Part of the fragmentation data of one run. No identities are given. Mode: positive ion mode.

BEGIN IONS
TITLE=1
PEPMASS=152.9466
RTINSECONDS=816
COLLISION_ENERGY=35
107.0003 100
130.0162 83
102.0216 67
88.9899 60
108.0439 42
56.9026 26
126.0542 26
END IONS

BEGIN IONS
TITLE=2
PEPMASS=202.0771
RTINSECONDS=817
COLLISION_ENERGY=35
202.0770 100
69.9990 3
108.0842 3
END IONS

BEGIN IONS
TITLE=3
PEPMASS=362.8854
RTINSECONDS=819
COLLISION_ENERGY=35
348.7767 100
307.2513 96
280.2178 90
288.9768 89
148.0437 83
226.2840 81
END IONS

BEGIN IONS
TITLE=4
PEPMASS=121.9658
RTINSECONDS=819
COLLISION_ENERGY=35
94.0647 100
93.0568 78
62.9287 69
105.9096 58
72.0898 56
END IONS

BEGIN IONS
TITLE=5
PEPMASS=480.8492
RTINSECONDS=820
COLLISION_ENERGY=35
282.9037 100
350.8919 71
433.0448 42
77.0741 41
264.0656 40
248.8368 40
130.8326 38
146.0611 38
69.9830 37
145.0552 35
END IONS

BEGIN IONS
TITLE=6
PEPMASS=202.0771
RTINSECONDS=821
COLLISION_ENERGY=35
202.0769 100
147.3586 7
147.3672 6
147.3490 5
173.4640 4
147.3768 4
173.4568 4
128.1652 3
67.6574 3
87.0965 3
101.4328 3
177.4341 3
147.3305 3
76.2864 3
104.5743 3
164.7240 3
56.7316 3
54.8410 3
END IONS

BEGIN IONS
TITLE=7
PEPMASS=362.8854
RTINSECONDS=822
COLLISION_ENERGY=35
192.1857 100
249.7839 93
253.9250 90
307.9891 90
313.3468 88
284.7209 87
330.0349 86
END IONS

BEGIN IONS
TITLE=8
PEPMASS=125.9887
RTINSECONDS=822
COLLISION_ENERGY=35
84.9593 100
56.9645 50
102.9698 12
125.9857 3
53.0383 2
END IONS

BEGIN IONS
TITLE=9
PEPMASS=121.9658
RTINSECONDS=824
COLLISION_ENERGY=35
94.0645 100
80.0490 78
93.0567 73
52.9887 50
END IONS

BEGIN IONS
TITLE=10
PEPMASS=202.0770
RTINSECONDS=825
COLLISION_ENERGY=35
202.0769 100
184.2202 4
88.1196 3
161.2030 3
91.8911 3
88.0939 3
84.0317 3
167.9952 3
END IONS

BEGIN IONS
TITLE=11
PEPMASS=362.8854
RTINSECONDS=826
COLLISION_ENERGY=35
173.4577 100
173.4669 27
199.2294 17
225.5464 15
108.2086 15
96.4501 15
333.4438 15
131.4677 14
251.7984 14
71.3620 13
78.1929 13
95.2421 13
93.3216 12
168.3943 12
END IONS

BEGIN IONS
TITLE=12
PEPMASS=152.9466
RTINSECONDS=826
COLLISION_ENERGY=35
107.0003 100
130.0163 87
102.0216 81
108.0437 71
82.0736 52
53.0383 50
54.8991 47
85.9257 47
END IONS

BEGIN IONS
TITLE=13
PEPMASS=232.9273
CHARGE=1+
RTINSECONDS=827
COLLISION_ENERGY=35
173.4612 100
173.4536 25
173.4683 23
173.5999 15
191.0869 14
62.4414 14
100.6168 14
60.0993 13
59.5046 13
135.4155 13
156.2477 12
145.3755 12
END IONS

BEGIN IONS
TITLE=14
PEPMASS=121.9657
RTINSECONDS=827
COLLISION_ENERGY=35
62.9287 100
94.0647 65
93.0568 53
105.0691 52
102.1339 50
112.8516 45
93.1239 42
END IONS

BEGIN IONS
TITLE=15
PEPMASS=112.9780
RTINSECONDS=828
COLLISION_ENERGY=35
71.9516 100
96.0802 90
70.0649 64
58.8874 42
END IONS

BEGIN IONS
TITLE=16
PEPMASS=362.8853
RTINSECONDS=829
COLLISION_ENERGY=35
173.4627 100
326.5087 13
88.0551 12
308.9449 12
121.7498 11
92.5653 11
78.9789 11
END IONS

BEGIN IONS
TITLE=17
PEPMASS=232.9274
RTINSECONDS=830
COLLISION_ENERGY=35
181.0046 100
215.0801 95
177.8850 89
57.0045 71
END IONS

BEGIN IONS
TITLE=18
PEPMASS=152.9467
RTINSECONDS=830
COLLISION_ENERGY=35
102.0214 100
107.0002 88
130.0163 70
88.9898 44
132.0947 38
108.0436 36
64.9084 34
END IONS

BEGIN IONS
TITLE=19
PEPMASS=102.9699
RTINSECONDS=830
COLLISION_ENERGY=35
86.0596 100
56.9645 25
54.2442 12
95.5025 11
52.8154 11
55.4754 10
71.9940 10
83.7771 10
92.7761 10
100.1869 9
END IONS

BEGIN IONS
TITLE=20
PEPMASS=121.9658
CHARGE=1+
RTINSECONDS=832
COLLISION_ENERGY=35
94.0647 100
93.0568 67
62.9286 64
80.0493 58
51.0171 46
END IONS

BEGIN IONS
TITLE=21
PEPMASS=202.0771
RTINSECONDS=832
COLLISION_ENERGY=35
202.0770 100
173.4616 8
147.3533 7
147.3629 5
147.3447 5
130.0020 3
147.3814 3
57.7933 3
72.2128 3
113.3321 3
76.3746 3
147.3723 3
134.2432 3
144.0649 3
89.3821 3
88.2527 3
147.3893 3
103.6477 3
134.4970 3
END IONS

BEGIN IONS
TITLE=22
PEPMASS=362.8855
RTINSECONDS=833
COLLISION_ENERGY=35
67.0584 100
108.1228 95
273.7591 93
256.2475 91
102.9415 87
195.2067 86
69.9962 78
END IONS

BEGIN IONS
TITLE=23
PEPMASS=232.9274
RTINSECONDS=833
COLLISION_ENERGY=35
173.4583 100
102.1502 19
213.4350 18
81.4913 18
126.9779 18
104.5576 18
59.1343 17
187.7592 16
134.5607 16
56.4196 16
120.0966 16
53.1180 15
END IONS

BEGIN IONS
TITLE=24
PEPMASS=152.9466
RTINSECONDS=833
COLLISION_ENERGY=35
102.0215 100
130.0163 92
80.0620 70
52.9847 70
END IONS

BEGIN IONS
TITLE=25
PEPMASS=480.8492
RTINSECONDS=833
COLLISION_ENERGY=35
350.8916 100
282.9034 99
90.9761 46
183.0282 45
110.0262 41
145.1369 39
END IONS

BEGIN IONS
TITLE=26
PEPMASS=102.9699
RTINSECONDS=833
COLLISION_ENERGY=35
86.0596 100
56.9645 22
63.1793 12
96.7639 11
63.2334 10
END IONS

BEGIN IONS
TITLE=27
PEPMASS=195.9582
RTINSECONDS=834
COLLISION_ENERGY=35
151.1776 100
154.0126 96
66.0940 96
141.9717 88
END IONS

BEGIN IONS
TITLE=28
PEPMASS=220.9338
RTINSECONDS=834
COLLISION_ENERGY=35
90.9761 100
147.3583 54
173.4623 52
147.3661 38
147.3854 34
147.3482 30
213.1549 27
60.4238 26
147.3394 26
54.8791 25
130.4102 25
165.8682 25
125.2517 24
147.3926 24
91.3982 23
78.1570 22
141.7160 22
174.5093 22
74.7995 22
END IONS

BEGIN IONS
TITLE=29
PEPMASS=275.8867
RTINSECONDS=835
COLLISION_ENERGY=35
84.9594 100
185.1248 60
239.1257 51
90.0602 47
END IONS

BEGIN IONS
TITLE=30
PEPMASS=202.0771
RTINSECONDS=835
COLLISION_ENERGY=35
202.0770 100
57.0767 4
171.0248 4
188.1122 3
61.9103 3
END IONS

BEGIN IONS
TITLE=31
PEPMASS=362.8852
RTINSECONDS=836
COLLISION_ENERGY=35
333.0462 100
248.7759 94
124.9074 92
341.3456 86
END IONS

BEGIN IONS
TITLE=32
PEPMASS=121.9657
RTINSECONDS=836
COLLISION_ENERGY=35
93.0568 100
94.0646 74
105.0695 65
113.9262 46
END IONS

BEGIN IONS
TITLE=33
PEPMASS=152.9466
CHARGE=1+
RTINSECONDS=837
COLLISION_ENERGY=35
108.0440 100
102.0214 97
107.0005 62
84.9674 60
84.0177 54
END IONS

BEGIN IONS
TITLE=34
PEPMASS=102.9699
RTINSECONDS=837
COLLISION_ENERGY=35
86.0596 100
90.5087 10
END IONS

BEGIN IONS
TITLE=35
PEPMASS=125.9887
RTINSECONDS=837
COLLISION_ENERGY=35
84.9593 100
56.9645 46
102.9697 21
120.9803 5
125.9857 3
53.0383 3
81.0331 3
71.0124 2
56.0492 2
END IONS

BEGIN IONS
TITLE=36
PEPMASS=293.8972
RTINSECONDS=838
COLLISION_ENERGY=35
208.9495 100
84.0313 84
241.1181 84
157.0487 83
147.8800 78
END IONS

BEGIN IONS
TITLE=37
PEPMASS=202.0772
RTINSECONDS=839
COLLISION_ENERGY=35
202.0770 100
63.0552 4
119.9252 3
126.1517 3
68.0249 3
179.2275 3
118.1610 3
END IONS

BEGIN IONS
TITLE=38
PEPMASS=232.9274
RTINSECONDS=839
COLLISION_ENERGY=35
173.4578 100
97.6386 77
218.8284 74
85.0603 71
144.6320 69
69.0216 69
65.3714 69
107.5397 68
95.4284 67
53.1040 65
127.1978 64
61.6995 64
167.4030 63
END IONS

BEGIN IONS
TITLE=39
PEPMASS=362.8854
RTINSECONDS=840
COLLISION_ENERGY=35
150.8179 100
325.3985 81
125.1627 72
240.0034 71
125.0837 71
111.0558 63
END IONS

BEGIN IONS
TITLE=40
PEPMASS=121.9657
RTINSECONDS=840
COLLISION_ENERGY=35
80.0491 100
62.9287 86
94.0647 66
56.9640 61
88.0522 60
99.1160 55
77.0899 53
END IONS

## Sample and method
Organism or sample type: Homo sapiens
Mass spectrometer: Obitrap ID-X Tribrid
Decomposition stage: Fresh
Method: HILIC, positive ESI, metabolomics
Clinical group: deceased body donor
Material: tibial bone
Time: 2-10 days (fresh, pre-placement)
Dataset: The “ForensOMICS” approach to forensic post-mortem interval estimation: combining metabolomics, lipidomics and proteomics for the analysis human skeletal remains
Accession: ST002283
